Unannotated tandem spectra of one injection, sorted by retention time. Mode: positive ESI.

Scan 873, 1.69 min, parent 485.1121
strong (>30%): 485.1120
weak (<5%): 101.9120 149.0345 406.7649

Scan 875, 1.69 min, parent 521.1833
strong (>30%): 59.0612
medium (5-30%): 85.0319 130.0015 299.0609 301.0891 470.4947 501.1737

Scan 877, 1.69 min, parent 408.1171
strong (>30%): 73.0477 91.0580 344.9754 359.0276
medium (5-30%): 50.0290 75.9421 99.0438 107.0953 242.8817

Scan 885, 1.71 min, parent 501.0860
strong (>30%): 50.0949 52.9194 56.2566 80.1338 80.6171 116.1443 156.4725 174.5649 443.9102

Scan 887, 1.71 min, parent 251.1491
strong (>30%): 167.0554
medium (5-30%): 149.0448 209.1023
weak (<5%): 58.9756 60.9763 135.0805 169.0347 191.0917 242.2730

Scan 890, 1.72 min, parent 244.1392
strong (>30%): 119.0192 137.0295 142.0350 161.0659 179.0764
medium (5-30%): 101.0087 160.0454
weak (<5%): 184.0815 226.0616 228.0407

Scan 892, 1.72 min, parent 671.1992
strong (>30%): 59.0613
medium (5-30%): 51.8973 76.0647 80.0992 103.1356 308.0695 396.1539

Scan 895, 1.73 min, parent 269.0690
strong (>30%): 104.9928 167.0555 227.0228
medium (5-30%): 51.0321 239.1594 256.8705

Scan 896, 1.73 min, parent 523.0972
strong (>30%): 59.0613 91.0580
medium (5-30%): 51.0094 69.9487 73.0475 106.1389 418.9899

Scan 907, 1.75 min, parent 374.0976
strong (>30%): 91.0579 288.0081
medium (5-30%): 73.0476 92.0573 92.0620 93.0547 169.0527 286.0094 287.0059 302.0581 358.0670
weak (<5%): 68.0408 75.0445 104.0968 109.8921

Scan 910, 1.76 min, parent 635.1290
strong (>30%): 51.9935 117.9674 136.1824 286.9359

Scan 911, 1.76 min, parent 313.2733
strong (>30%): 57.0705 71.0864 81.0704 97.1013 115.9791 118.1313 122.1623 193.2234 229.0891 299.0606 313.2717

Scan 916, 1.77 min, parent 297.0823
strong (>30%): 283.0302
medium (5-30%): 73.0477 91.0579 225.0429 266.9987 281.0499
weak (<5%): 64.0007 89.9431 256.2641 265.0208 291.3323

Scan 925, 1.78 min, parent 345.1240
strong (>30%): 261.0307
medium (5-30%): 54.4393 58.5233 62.3389 69.4813 163.4668 227.1073 303.0578 323.4760

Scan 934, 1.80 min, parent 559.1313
strong (>30%): 559.1308
medium (5-30%): 91.0579
weak (<5%): 73.0476 93.0547 225.0622 287.0066 288.0084 302.0608 355.0742 358.0692 359.0634 360.0661 543.0881

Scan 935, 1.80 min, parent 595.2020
strong (>30%): 59.0613

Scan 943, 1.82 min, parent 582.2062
strong (>30%): 62.9825 129.8584 139.0446 271.0100 340.2910 375.1380 402.9449 484.8664 527.7896 542.1164

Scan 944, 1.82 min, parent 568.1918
strong (>30%): 55.0009 58.0366 103.0016 223.0637 355.0696 421.0872

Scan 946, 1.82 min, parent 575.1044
strong (>30%): 76.0412 84.0091 88.8910 340.7148

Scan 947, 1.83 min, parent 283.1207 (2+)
strong (>30%): 223.0635 225.0427
medium (5-30%): 227.0220 301.0589
weak (<5%): 207.0322 268.9760 285.0066 285.0291

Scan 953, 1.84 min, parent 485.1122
strong (>30%): 485.1116
weak (<5%): 55.0714 64.0905 124.0434 380.7281

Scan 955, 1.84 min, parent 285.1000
strong (>30%): 225.0426 225.0621 227.0407
medium (5-30%): 226.0437 227.0211 229.0199 268.9786
weak (<5%): 183.0632 207.0336 224.0639 228.9997 247.0106 278.1389

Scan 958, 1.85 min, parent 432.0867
strong (>30%): 91.0580 167.0558 362.0273
medium (5-30%): 91.9298 92.0573 240.9345 332.7070 344.9668 428.8404

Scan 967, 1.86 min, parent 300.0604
strong (>30%): 300.0621
medium (5-30%): 284.0307 286.0288
weak (<5%): 52.9823 79.9605 80.0243 91.0578 275.2035 282.0524 285.0306

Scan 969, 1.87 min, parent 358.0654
strong (>30%): 91.0580 300.0620
medium (5-30%): 73.0476 92.0573 93.0547 191.1071 284.0320 286.0096 287.0067 288.0071 299.0620 358.0676
weak (<5%): 74.0469 92.0621 135.0811 271.9742 282.0536 306.0185

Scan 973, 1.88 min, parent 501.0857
strong (>30%): 51.3932 87.8227 182.7818

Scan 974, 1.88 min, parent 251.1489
strong (>30%): 167.0554
medium (5-30%): 149.0450 209.1025
weak (<5%): 68.0562 75.0274 135.0800 169.0344 228.0215 228.9384 248.0117

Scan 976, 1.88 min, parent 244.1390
strong (>30%): 119.0191 137.0294 142.0349 161.0658 179.0764
medium (5-30%): 101.0087 160.0457 228.0410
weak (<5%): 98.1109 124.0247 183.1291 184.0820

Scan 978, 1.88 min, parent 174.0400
strong (>30%): 169.0348
medium (5-30%): 57.0698 60.9852 120.9232

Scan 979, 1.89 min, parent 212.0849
strong (>30%): 169.0522 170.0350 170.0520
medium (5-30%): 174.1863

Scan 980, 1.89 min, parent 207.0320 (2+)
strong (>30%): 225.0430
medium (5-30%): 167.0555 179.4421 227.0225
weak (<5%): 113.0210 139.2847

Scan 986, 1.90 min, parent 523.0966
strong (>30%): 59.0612 91.0580 167.0550 299.0605 418.9958
medium (5-30%): 52.0262 53.9130 73.9559 109.0141 241.0191 254.1370 301.0591 318.1390 353.0774 400.9856

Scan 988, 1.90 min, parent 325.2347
strong (>30%): 302.0605
medium (5-30%): 62.9914 93.0211 161.0113 285.0106 301.0592

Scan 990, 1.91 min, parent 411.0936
strong (>30%): 53.1907 55.0438 57.5566 66.3474 71.2786 72.6871 74.7093 88.0725 157.7331 189.3982 298.4197 338.7782 364.6425

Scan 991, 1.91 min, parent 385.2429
strong (>30%): 69.3990 113.2210 116.7878 139.4720 149.0954 175.0450 258.6560 324.3269
medium (5-30%): 51.7618 130.2929

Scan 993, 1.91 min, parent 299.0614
strong (>30%): 299.0614
medium (5-30%): 283.0295 285.0277
weak (<5%): 55.9031 73.0476 91.0579 117.0298 176.9777 227.0395 268.9960 281.0520 283.0532 284.0308

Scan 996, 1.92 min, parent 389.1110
strong (>30%): 69.0220 74.9304 77.9334 91.0580 147.1738 216.0486 223.0637 225.0439 299.0605 386.1187

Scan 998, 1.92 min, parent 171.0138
strong (>30%): 72.0199 72.0449 74.0598 89.0714 127.9332 128.1084 171.0136

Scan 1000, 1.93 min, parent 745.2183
strong (>30%): 59.0612 62.8983 83.9284 452.2444 620.9750 705.4091

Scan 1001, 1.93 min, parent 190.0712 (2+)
strong (>30%): 167.0553
medium (5-30%): 149.0448 169.0346
weak (<5%): 151.0240

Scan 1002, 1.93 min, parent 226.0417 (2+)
strong (>30%): 226.0428 228.0405
medium (5-30%): 230.0197
weak (<5%): 59.8732 87.2492 93.8621 99.8065 112.9553 120.0205 137.0292 142.0339 143.0354 161.0464 200.0900 210.0308 230.0001 246.0315 248.0112

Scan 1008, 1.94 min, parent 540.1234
strong (>30%): 91.0579 418.9943
medium (5-30%): 73.0476 127.9690 223.0633 226.0409 259.1351 286.0104 288.0105 356.0740 357.0681 358.0677

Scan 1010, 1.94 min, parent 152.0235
strong (>30%): 67.2238 93.4063 102.9611 117.4644 126.1977 126.3561 129.9579 140.4398 140.7924

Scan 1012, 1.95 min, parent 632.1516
strong (>30%): 91.0578 141.8980 199.1507 441.3795 480.0376 622.6191

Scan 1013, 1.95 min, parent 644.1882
strong (>30%): 138.8882 187.2419 378.0556 634.0790

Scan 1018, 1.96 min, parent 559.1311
strong (>30%): 559.1311
medium (5-30%): 91.0579
weak (<5%): 73.0478 119.1077 130.0746 358.0637 430.0539

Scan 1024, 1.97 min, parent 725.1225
strong (>30%): 74.8383 77.6259 78.2051 111.7929 167.3537 222.7226 239.4124 651.9057

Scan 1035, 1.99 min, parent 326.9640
strong (>30%): 66.0883 94.8806 113.8447 225.0432 262.0303

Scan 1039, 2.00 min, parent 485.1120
strong (>30%): 485.1127
weak (<5%): 66.0985 66.9226 392.2937 433.6791 469.0738

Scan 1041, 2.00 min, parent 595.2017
strong (>30%): 59.0613
weak (<5%): 54.2215 55.2353 78.2897 87.8417 98.0767 144.3323 175.9485 336.5598

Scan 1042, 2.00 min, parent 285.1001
strong (>30%): 225.0426 225.0620 227.0406
medium (5-30%): 226.0446 227.0211 229.0192 268.9779
weak (<5%): 57.0458 61.0341 75.0672 85.9222 191.9774 228.9996 261.0321 270.9786 272.2312

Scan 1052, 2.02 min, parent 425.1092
strong (>30%): 59.9227 97.8706 134.9145 322.6867 416.0553 419.2594 425.1078

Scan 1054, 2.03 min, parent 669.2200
strong (>30%): 59.0613

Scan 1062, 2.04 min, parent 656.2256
strong (>30%): 95.1203 186.1289 411.9580 439.3553 574.9234

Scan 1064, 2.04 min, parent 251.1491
strong (>30%): 167.0554
medium (5-30%): 149.0449 209.1027
weak (<5%): 75.0447 110.9648 135.0805 165.9924

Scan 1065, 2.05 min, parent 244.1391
strong (>30%): 119.0191 137.0295 142.0350 161.0659 179.0763
medium (5-30%): 101.0088 160.0455 226.0623 228.0395
weak (<5%): 168.1145 179.0520 202.0935

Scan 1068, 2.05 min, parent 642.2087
strong (>30%): 95.8645 166.8093 191.9627 245.2348 337.8111 612.4578

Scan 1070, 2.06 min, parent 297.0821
strong (>30%): 283.0304
medium (5-30%): 73.0476 91.0580 225.0422 266.9995 281.0508
weak (<5%): 256.2627 265.0181

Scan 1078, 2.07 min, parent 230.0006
strong (>30%): 54.2319 79.2639 84.4881 100.0109 147.6117 154.5047

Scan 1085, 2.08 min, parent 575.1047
strong (>30%): 54.0407 108.0375 303.9678 433.2681

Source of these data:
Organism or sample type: Homo sapiens
Acquired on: Thermo Scientific Q Exactive Orbitrap
Run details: time: 1 month after transplantation; material: cerebrospinal fluid; treatment: intracerebroventricular transplantation of allogeneic neural stem cells; method: lipidomics positive mode; clinical group: secondary progressive multiple sclerosis; time group: FU1
Data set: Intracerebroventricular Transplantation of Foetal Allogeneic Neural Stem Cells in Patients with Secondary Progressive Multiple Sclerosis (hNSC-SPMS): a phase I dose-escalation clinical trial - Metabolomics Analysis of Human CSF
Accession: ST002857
